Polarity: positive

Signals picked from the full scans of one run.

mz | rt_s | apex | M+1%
613.282 | 457 | 9.1e0 | -
149.132 | 458 | 3.3e1 | -
177.130 | 458 | 2.0e1 | -
387.168 | 458 | 3.9e1 | -
481.308 | 458 | 3.9e1 | -
620.317 | 458 | 9.7e0 | -
213.151 | 459 | 2.0e1 | -
599.314 | 459 | 6.6e1 | -
715.399 | 459 | 3.4e1 | -
162.133 | 459 | 3.4e1 | -
268.076 | 459 | 2.8e1 | -
158.000 | 459 | 1.3e1 | -
133.101 | 460 | 3.0e1 | -
171.988 | 460 | 9.2e0 | -
463.286 | 460 | 9.1e0 | -
135.119 | 460 | 2.9e1 | -
137.132 | 460 | 2.0e1 | -
145.926 | 460 | 1.2e1 | -
121.098 | 461 | 2.0e1 | -
159.969 | 461 | 1.4e1 | -
117.956 | 461 | 1.0e1 | -
105.067 | 462 | 1.6e1 | -
169.976 | 462 | 1.2e1 | -
137.129 | 463 | 3.0e1 | -
107.086 | 463 | 9.1e0 | -
113.961 | 463 | 5.3e1 | -
485.235 | 463 | 3.0e1 | -
135.114 | 464 | 2.3e1 | -
536.140 | 464 | 1.3e1 | -
119.084 | 464 | 2.6e1 | -
139.986 | 464 | 1.4e1 | -
117.960 | 464 | 1.0e1 | -
280.092 | 465 | 2.3e1 | -
156.966 | 465 | 1.3e1 | -
112.952 | 465 | 1.2e1 | -
121.101 | 465 | 1.0e1 | -
145.928 | 465 | 1.3e1 | -
237.145 | 466 | 6.0e1 | -
143.954 | 467 | 1.4e1 | -
258.881 | 468 | 1.1e1 | -
140.962 | 468 | 9.1e0 | -
110.015 | 469 | 2.5e1 | -
130.008 | 469 | 1.1e1 | -
257.097 | 470 | 2.0e1 | -
114.971 | 470 | 1.6e1 | -
186.953 | 472 | 5.3e1 | -
241.882 | 472 | 1.6e1 | -
169.976 | 473 | 2.0e1 | -
130.009 | 473 | 1.2e1 | -
140.990 | 473 | 9.7e0 | -
156.966 | 474 | 1.2e1 | -
639.240 | 474 | 4.3e1 | -
531.288 | 474 | 3.8e1 | -
139.984 | 474 | 1.8e1 | -
568.304 | 475 | 3.3e1 | -
158.000 | 475 | 1.5e1 | -
552.315 | 475 | 1.3e1 | -
145.930 | 476 | 2.0e1 | -
636.215 | 476 | 1.8e1 | -
640.245 | 476 | 1.6e1 | -
257.223 | 476 | 3.4e1 | -
159.962 | 476 | 2.0e1 | -
143.960 | 476 | 1.6e1 | -
171.990 | 476 | 1.4e1 | -
620.217 | 477 | 9.1e0 | -
283.243 | 477 | 3.2e1 | -
487.274 | 477 | 1.5e1 | -
607.296 | 478 | 5.8e1 | -
111.982 | 478 | 2.7e1 | -
117.935 | 478 | 1.1e1 | -
156.965 | 478 | 1.5e1 | -
139.989 | 479 | 2.0e1 | -
532.297 | 479 | 1.8e1 | -
111.518 | 479 | 1.4e1 | -
186.958 | 479 | 6.1e1 | -
113.010 | 480 | 9.1e0 | -
153.973 | 480 | 9.1e0 | -
531.291 | 481 | 4.6e1 | -
547.289 | 481 | 1.9e1 | -
679.255 | 481 | 1.5e1 | -
568.307 | 481 | 3.1e1 | -
602.349 | 482 | 1.7e1 | -
680.254 | 482 | 1.7e1 | -
100.507 | 483 | 2.6e1 | -
513.280 | 483 | 1.5e1 | -
301.248 | 483 | 5.3e1 | -
159.961 | 484 | 1.2e1 | -
243.883 | 484 | 1.1e1 | -
112.956 | 485 | 1.6e1 | -
130.008 | 485 | 1.0e1 | -
112.015 | 485 | 4.2e1 | -
156.968 | 486 | 1.9e1 | -
149.019 | 486 | 1.1e1 | -
139.985 | 487 | 2.0e1 | -
114.971 | 487 | 1.4e1 | -
141.958 | 489 | 4.5e1 | -
158.003 | 490 | 1.7e1 | -
303.880 | 490 | 1.3e1 | -
607.298 | 490 | 1.1e1 | -
130.966 | 491 | 6.6e1 | -
139.990 | 491 | 1.7e1 | -
145.928 | 491 | 2.0e1 | -
157.086 | 492 | 1.0e1 | -
111.981 | 493 | 3.7e1 | -
156.983 | 493 | 1.6e1 | -
112.013 | 493 | 4.8e1 | -
143.958 | 493 | 1.7e1 | -
141.960 | 494 | 4.9e1 | -
159.957 | 494 | 1.5e1 | -
100.506 | 495 | 2.3e1 | -
117.951 | 495 | 1.5e1 | -
250.180 | 496 | 1.4e1 | -
100.011 | 497 | 9.1e0 | -
115.963 | 498 | 2.2e1 | -
228.198 | 498 | 1.9e1 | -
114.968 | 498 | 1.1e1 | -
236.938 | 499 | 1.1e1 | -
241.885 | 499 | 2.1e1 | -
140.996 | 499 | 1.4e1 | -
157.086 | 499 | 1.0e1 | -
112.016 | 500 | 3.7e1 | -
159.963 | 501 | 1.6e1 | -
186.955 | 502 | 6.6e1 | -
113.012 | 502 | 9.1e0 | -
112.958 | 502 | 2.7e1 | -
172.981 | 502 | 1.3e1 | -
100.009 | 502 | 1.0e1 | -
139.984 | 503 | 2.4e1 | -
169.972 | 503 | 1.6e1 | -
126.955 | 504 | 1.3e1 | -
112.013 | 505 | 5.8e1 | -
111.515 | 505 | 1.2e1 | -
241.881 | 505 | 2.4e1 | -
258.886 | 505 | 2.2e1 | -
117.960 | 505 | 1.3e1 | -
154.981 | 507 | 1.5e1 | -
143.953 | 509 | 1.6e1 | -
113.018 | 511 | 1.0e1 | -
130.966 | 513 | 5.8e1 | -
258.886 | 513 | 1.7e1 | -
114.969 | 513 | 1.5e1 | -
153.980 | 514 | 1.2e1 | -
158.002 | 515 | 1.5e1 | -
156.963 | 515 | 1.2e1 | -
157.080 | 516 | 1.2e1 | -
100.009 | 516 | 9.1e0 | -
112.016 | 516 | 4.7e1 | -
110.016 | 517 | 3.2e1 | -
139.985 | 518 | 2.5e1 | -
141.957 | 519 | 5.6e1 | -
140.993 | 519 | 1.1e1 | -
143.954 | 521 | 2.0e1 | -
112.014 | 522 | 5.5e1 | -
159.961 | 522 | 1.8e1 | -
114.967 | 523 | 1.2e1 | -
117.961 | 523 | 1.0e1 | -
111.983 | 524 | 2.5e1 | -
258.886 | 524 | 1.9e1 | -
117.934 | 525 | 1.0e1 | -
171.989 | 526 | 1.4e1 | -
130.964 | 526 | 6.6e1 | -
147.966 | 527 | 1.3e1 | -
139.990 | 527 | 1.9e1 | -
145.928 | 528 | 1.6e1 | -
115.963 | 528 | 3.0e1 | -
111.979 | 529 | 3.3e1 | -
156.963 | 529 | 1.3e1 | -
113.015 | 530 | 1.0e1 | -
159.962 | 531 | 1.8e1 | -
288.289 | 531 | 1.2e1 | -
112.514 | 531 | 1.2e1 | -
112.956 | 532 | 2.1e1 | -
130.004 | 532 | 1.0e1 | -
169.973 | 532 | 2.1e1 | -
141.956 | 533 | 4.0e1 | -
111.516 | 533 | 1.8e1 | -
141.961 | 533 | 5.5e1 | -
111.983 | 534 | 2.4e1 | -
114.970 | 534 | 1.5e1 | -
171.989 | 535 | 1.3e1 | -
157.999 | 535 | 1.6e1 | -
128.950 | 536 | 6.3e1 | -
258.885 | 536 | 1.7e1 | -
241.881 | 538 | 2.5e1 | -
114.973 | 539 | 1.4e1 | -
157.082 | 539 | 1.1e1 | -
186.956 | 540 | 5.7e1 | -
141.960 | 540 | 5.3e1 | -
110.016 | 540 | 3.1e1 | -
159.962 | 540 | 1.7e1 | -
145.936 | 541 | 2.0e1 | -
419.218 | 542 | 5.5e1 | -
425.138 | 542 | 2.8e1 | -
433.234 | 542 | 4.2e1 | -
112.963 | 542 | 1.6e1 | -
156.962 | 542 | 1.2e1 | -
795.321 | 543 | 3.4e1 | -
171.992 | 543 | 1.2e1 | -
186.959 | 544 | 6.0e1 | -
405.209 | 544 | 2.5e1 | -
281.090 | 544 | 2.0e1 | -
366.045 | 544 | 1.5e1 | -
111.982 | 545 | 2.1e1 | -
115.963 | 545 | 2.9e1 | -
404.206 | 546 | 6.0e1 | -
267.118 | 546 | 4.7e1 | -
281.099 | 546 | 2.7e1 | -
158.002 | 546 | 1.9e1 | -
112.957 | 546 | 1.6e1 | -
466.215 | 547 | 5.9e1 | -
111.977 | 547 | 1.9e1 | -
121.063 | 548 | 5.8e1 | -
369.167 | 548 | 2.5e1 | -
141.958 | 549 | 4.9e1 | -
474.241 | 549 | 1.1e1 | -
433.236 | 550 | 4.6e1 | -
489.102 | 550 | 1.8e1 | -
114.967 | 550 | 1.1e1 | -
411.176 | 550 | 9.7e0 | -
112.515 | 550 | 1.2e1 | -
117.957 | 550 | 1.2e1 | -
420.226 | 551 | 1.6e1 | -
467.218 | 551 | 2.0e1 | -
425.134 | 553 | 2.5e1 | -
139.989 | 553 | 2.4e1 | -
405.206 | 553 | 2.0e1 | -
115.965 | 553 | 2.3e1 | -
404.209 | 554 | 5.2e1 | -
486.088 | 554 | 3.5e1 | -
369.176 | 554 | 1.5e1 | -
158.000 | 555 | 1.8e1 | -
143.957 | 556 | 2.0e1 | -
112.958 | 556 | 1.5e1 | -
111.516 | 558 | 2.2e1 | -
288.287 | 558 | 1.8e1 | -
112.518 | 558 | 9.1e0 | -
117.959 | 559 | 1.2e1 | -
241.889 | 560 | 2.1e1 | -
114.974 | 560 | 1.1e1 | -
159.963 | 560 | 1.0e1 | -
141.960 | 561 | 4.8e1 | -
111.520 | 561 | 2.2e1 | -
112.954 | 561 | 2.0e1 | -
112.520 | 561 | 1.5e1 | -
432.250 | 562 | 1.0e1 | -
114.970 | 563 | 1.6e1 | -
169.972 | 563 | 1.6e1 | -
154.993 | 563 | 1.5e1 | -
139.987 | 563 | 2.8e1 | -
111.982 | 563 | 2.2e1 | -
149.952 | 563 | 1.3e1 | -
169.978 | 564 | 1.8e1 | -
115.961 | 564 | 2.1e1 | -
140.995 | 564 | 1.4e1 | -
158.001 | 565 | 1.5e1 | -
110.016 | 565 | 3.4e1 | -
113.015 | 566 | 1.2e1 | -
303.879 | 566 | 1.0e1 | -
241.879 | 566 | 2.4e1 | -
111.517 | 567 | 2.0e1 | -
159.960 | 567 | 2.2e1 | -
142.960 | 568 | 1.1e1 | -
186.958 | 569 | 5.0e1 | -
186.955 | 570 | 5.8e1 | -
111.982 | 570 | 2.6e1 | -
115.962 | 570 | 2.0e1 | -
154.990 | 570 | 1.7e1 | -
126.957 | 570 | 1.0e1 | -
157.082 | 571 | 1.3e1 | -
101.075 | 571 | 1.1e1 | -
159.965 | 571 | 1.5e1 | -
113.963 | 574 | 6.7e1 | -
241.884 | 574 | 2.3e1 | -
140.993 | 574 | 1.6e1 | -
100.507 | 575 | 3.2e1 | -
186.957 | 577 | 5.5e1 | -
111.517 | 577 | 1.9e1 | -
112.014 | 578 | 6.1e1 | -
111.981 | 578 | 2.3e1 | -
241.887 | 579 | 2.6e1 | -
112.956 | 580 | 2.0e1 | -
115.966 | 580 | 2.6e1 | -
100.010 | 580 | 1.0e1 | -
114.968 | 582 | 1.4e1 | -
171.994 | 582 | 1.4e1 | -
112.516 | 582 | 1.2e1 | -
143.955 | 584 | 2.4e1 | -
100.507 | 585 | 3.3e1 | -
113.009 | 586 | 9.1e0 | -
111.519 | 586 | 2.4e1 | -
113.015 | 586 | 1.1e1 | -
153.969 | 588 | 1.0e1 | -
130.968 | 589 | 4.8e1 | -
141.957 | 589 | 5.2e1 | -
113.012 | 589 | 1.1e1 | -
145.955 | 590 | 1.1e1 | -
183.080 | 590 | 1.7e1 | -
159.964 | 591 | 1.2e1 | -
333.202 | 591 | 1.1e1 | -
111.521 | 592 | 2.1e1 | -
186.959 | 593 | 5.5e1 | -
113.014 | 593 | 1.4e1 | -
243.877 | 593 | 1.0e1 | -
143.066 | 593 | 1.2e1 | -
100.011 | 595 | 1.0e1 | -
110.019 | 595 | 3.6e1 | -
157.082 | 595 | 1.5e1 | -
157.997 | 595 | 1.4e1 | -
111.517 | 596 | 2.4e1 | -
182.970 | 596 | 2.2e1 | -
114.969 | 596 | 9.9e0 | -
115.963 | 597 | 2.5e1 | -
126.959 | 597 | 9.1e0 | -
141.960 | 597 | 5.4e1 | -
111.980 | 597 | 2.6e1 | -
130.967 | 599 | 5.1e1 | -
112.515 | 600 | 1.5e1 | -
100.015 | 600 | 1.1e1 | 18
130.964 | 601 | 4.9e1 | -
184.979 | 601 | 2.0e1 | -
169.974 | 601 | 1.4e1 | -
101.505 | 602 | 9.1e0 | -
112.955 | 603 | 2.1e1 | -
171.993 | 605 | 1.1e1 | -
113.013 | 606 | 1.5e1 | -
115.965 | 608 | 3.6e1 | -
100.507 | 608 | 3.9e1 | -
111.982 | 609 | 1.9e1 | -
141.961 | 610 | 5.0e1 | -
390.326 | 610 | 1.5e1 | -
337.234 | 610 | 4.1e1 | 28
446.255 | 610 | 2.1e1 | -
130.965 | 611 | 4.3e1 | -
139.986 | 611 | 3.6e1 | -
346.298 | 612 | 2.4e1 | -
112.516 | 612 | 1.3e1 | -
184.983 | 612 | 2.4e1 | -
141.001 | 612 | 1.5e1 | -
171.987 | 612 | 1.2e1 | -
353.263 | 613 | 2.2e1 | -
113.014 | 613 | 1.7e1 | -
145.951 | 613 | 1.2e1 | -
446.244 | 613 | 2.4e1 | -
112.961 | 614 | 1.7e1 | -
100.008 | 614 | 1.5e1 | -
135.119 | 614 | 1.0e1 | -
111.983 | 615 | 2.8e1 | -
117.939 | 615 | 1.1e1 | -
158.001 | 615 | 2.1e1 | -
143.959 | 616 | 2.6e1 | -
346.291 | 616 | 2.3e1 | -
186.959 | 616 | 5.2e1 | -
110.016 | 617 | 3.1e1 | -
114.968 | 617 | 1.1e1 | -
346.286 | 618 | 2.0e1 | -
157.084 | 618 | 1.4e1 | -
434.346 | 618 | 1.3e1 | -
126.969 | 618 | 9.6e0 | -
699.352 | 619 | 2.3e1 | -
186.955 | 620 | 5.1e1 | -
112.516 | 621 | 1.3e1 | -
241.884 | 621 | 2.5e1 | -
111.518 | 621 | 2.4e1 | -
154.979 | 621 | 1.4e1 | -
115.966 | 622 | 2.8e1 | -
243.878 | 622 | 1.1e1 | -
115.959 | 622 | 2.2e1 | -
101.508 | 622 | 1.0e1 | -
186.962 | 623 | 4.5e1 | -
258.883 | 623 | 1.5e1 | 29
425.288 | 623 | 3.2e1 | -
143.960 | 623 | 2.7e1 | -
519.323 | 623 | 2.6e1 | -
169.975 | 624 | 1.5e1 | -
157.998 | 624 | 1.1e1 | -
390.317 | 625 | 2.4e1 | -
101.072 | 625 | 1.3e1 | -
376.304 | 625 | 1.3e1 | -
138.978 | 625 | 1.1e1 | -
143.956 | 626 | 2.4e1 | -
141.958 | 626 | 5.2e1 | -
159.966 | 627 | 1.2e1 | -
730.280 | 628 | 4.7e1 | -
243.887 | 628 | 1.6e1 | -
157.085 | 628 | 1.1e1 | -
115.963 | 628 | 2.4e1 | -
140.993 | 628 | 2.0e1 | -
184.986 | 629 | 3.4e1 | -
731.298 | 629 | 2.4e1 | -
100.007 | 629 | 1.3e1 | -
382.266 | 629 | 1.1e1 | -
694.398 | 629 | 5.7e1 | -
695.391 | 629 | 2.1e1 | -
159.973 | 629 | 1.3e1 | -
128.954 | 630 | 4.9e1 | -
111.983 | 630 | 2.4e1 | -
113.015 | 630 | 1.3e1 | -
139.991 | 630 | 3.0e1 | -
390.311 | 630 | 2.3e1 | -
111.980 | 631 | 1.8e1 | -
